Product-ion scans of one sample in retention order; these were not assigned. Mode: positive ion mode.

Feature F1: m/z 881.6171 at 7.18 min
89.0583(1) 133.0863(1) 139.0852(1) 211.1232(1) 215.1294(1) 243.1195(1) 256.1567(1) 283.2672(1) 309.2758(3) 310.2783(1) 311.2912(1) 413.3391(1) 467.3721(1) 589.4868(1) 819.5522(1) 820.5425(1) 823.5916(1) 863.5118(1) 877.4561(1) 877.5528(5) 877.6648(1) 878.0364(1) 878.0791(1) 878.5490(5) 879.0563(1) 879.5811(3) 879.6605(1) 881.6172(100)

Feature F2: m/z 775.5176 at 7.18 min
85.1027(1) 87.0478(1) 89.0586(3) 97.0959(2) 113.1386(2) 133.0883(1) 169.1987(1) 177.1117(3) 191.1277(2) 213.2207(1) 227.1362(1) 267.1813(1) 273.7034(1) 283.2609(1) 309.2666(1) 311.2961(1) 347.3181(1) 359.3170(1) 458.3648(1) 757.5635(1) 771.5835(1) 772.4462(1) 773.3952(1) 773.4699(3) 773.5134(3) 773.9583(1) 774.0152(1) 775.5197(100)

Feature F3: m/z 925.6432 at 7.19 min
89.0575(2) 133.0845(1) 283.2663(1) 309.2775(2) 335.3002(1) 567.4197(1) 864.5718(1) 877.5016(1) 921.5707(5) 921.7006(1) 922.0150(1) 922.5054(1) 922.5788(3) 922.6998(1) 923.0040(1) 923.0714(1) 923.5529(1) 923.6088(2) 924.0125(1) 925.6435(100)

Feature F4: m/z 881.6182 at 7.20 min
89.0600(1) 133.0851(1) 257.1895(1) 267.1594(1) 283.2599(1) 309.2713(2) 313.2762(1) 467.3850(1) 623.4886(1) 819.5385(1) 877.5574(3) 877.6771(2) 878.0331(1) 878.5594(2) 878.6552(1) 879.0408(1) 879.4788(1) 879.5450(1) 879.5953(2) 880.0394(1) 881.6179(100)

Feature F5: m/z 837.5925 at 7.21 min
89.0598(1) 98.9858(1) 133.0853(1) 224.1173(1) 283.2620(1) 307.2653(1) 309.2804(4) 310.2729(1) 311.2916(1) 645.4419(1) 651.5341(1) 652.5096(1) 775.5081(1) 803.4961(1) 821.5834(1) 833.5206(4) 833.6432(1) 834.0351(1) 834.5016(2) 834.5250(2) 834.6224(1) 835.0086(1) 835.5219(2) 835.5692(3) 837.5907(100)

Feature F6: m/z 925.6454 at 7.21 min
133.0888(2) 145.0828(1) 161.0595(1) 199.1309(1) 283.2637(1) 309.2848(1) 310.2855(1) 407.2301(1) 543.3427(1) 854.5495(1) 863.5487(1) 864.5688(1) 867.6057(1) 921.5728(3) 921.6815(2) 921.9997(2) 922.5903(2) 922.7159(1) 923.5390(2) 923.5796(1) 923.6917(1) 925.6425(100)

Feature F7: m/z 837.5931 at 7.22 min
89.0609(1) 133.0850(1) 201.1258(1) 283.2634(1) 309.2785(2) 591.1324(1) 651.5346(1) 833.5182(2) 833.6367(1) 834.5257(3) 835.5390(2) 835.5740(1) 837.5924(100)

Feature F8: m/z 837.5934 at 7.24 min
145.0860(1) 201.1149(1) 215.1206(1) 283.2649(1) 308.2888(1) 309.2728(1) 651.5350(1) 779.5504(1) 833.5062(1) 833.5576(1) 833.6423(1) 834.5207(1) 835.0575(1) 835.5045(2) 835.5582(2) 835.6613(1) 835.9937(1) 837.5920(100)

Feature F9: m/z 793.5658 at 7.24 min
179.1140(1) 184.0729(1) 215.1262(1) 216.1267(1) 227.1206(1) 283.2601(1) 297.2733(1) 309.2785(3) 311.2950(1) 414.2858(1) 435.3441(1) 474.3200(1) 704.4301(1) 789.4154(1) 789.4716(2) 789.5085(2) 789.9626(1) 790.0035(2) 790.5040(2) 790.6003(1) 790.9534(1) 790.9996(1) 791.3979(1) 791.5333(3) 793.5652(100)

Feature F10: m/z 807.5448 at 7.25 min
133.0842(1) 184.0745(1) 283.2632(1) 284.2662(2) 311.2995(1) 551.2977(1) 803.5167(2) 803.5926(2) 804.5126(3) 804.5953(1) 805.5213(1) 805.5693(2) 807.5449(100)

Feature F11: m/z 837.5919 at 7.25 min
184.0735(1) 215.1299(1) 283.2618(1) 309.2788(2) 521.3508(1) 651.5484(1) 833.4651(1) 833.5214(2) 833.6534(1) 834.0327(1) 834.5062(1) 834.5599(1) 834.6673(1) 835.5567(2) 837.5902(100)

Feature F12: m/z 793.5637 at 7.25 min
89.0595(1) 133.0896(1) 215.1303(1) 283.2709(1) 309.2786(1) 735.5278(1) 789.4439(1) 789.4926(3) 789.5887(1) 789.6187(1) 790.0015(1) 790.4935(2) 791.0229(1) 791.5181(3) 793.5649(100)
